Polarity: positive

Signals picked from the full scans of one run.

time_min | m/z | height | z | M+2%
11.80 | 108.906 | 1.0e1 | - | -
11.83 | 223.990 | 1.8e1 | - | -
11.83 | 101.075 | 1.5e1 | - | -
11.83 | 112.965 | 8.1e0 | - | -
11.85 | 482.832 | 1.0e1 | - | -
11.85 | 100.330 | 5.1e0 | - | -
11.87 | 135.972 | 1.0e1 | - | -
11.87 | 599.442 | 8.1e0 | - | -
11.87 | 171.151 | 8.0e0 | - | -
11.89 | 185.930 | 1.7e1 | - | -
11.89 | 183.926 | 9.1e0 | - | -
11.90 | 573.441 | 2.7e1 | - | -
11.90 | 555.404 | 1.4e1 | - | -
11.90 | 147.959 | 1.1e1 | - | -
11.90 | 441.789 | 6.1e0 | - | -
11.92 | 116.975 | 8.1e0 | - | -
11.92 | 297.091 | 7.1e0 | - | -
11.92 | 102.095 | 7.1e0 | - | -
11.92 | 481.368 | 7.1e0 | - | -
11.94 | 109.973 | 1.6e1 | - | -
11.94 | 158.006 | 1.3e1 | - | -
11.94 | 118.967 | 1.0e1 | - | -
11.94 | 283.267 | 6.1e0 | - | -
11.94 | 298.083 | 5.1e0 | - | -
11.95 | 111.979 | 1.2e1 | - | -
11.95 | 119.961 | 1.0e1 | - | -
11.95 | 215.891 | 7.1e0 | - | -
11.95 | 174.960 | 4.4e0 | - | -
11.97 | 454.387 | 2.2e1 | - | -
11.97 | 401.292 | 1.6e1 | - | -
11.97 | 128.955 | 1.1e1 | - | -
11.97 | 102.009 | 9.9e0 | - | -
11.97 | 286.851 | 5.1e0 | - | -
11.99 | 424.356 | 2.0e1 | - | -
11.99 | 423.343 | 1.9e1 | - | -
11.99 | 159.967 | 7.1e0 | - | -
11.99 | 108.024 | 5.1e0 | - | -
12.00 | 498.401 | 2.3e1 | - | -
12.00 | 291.893 | 1.7e1 | - | -
12.00 | 128.038 | 6.1e0 | - | -
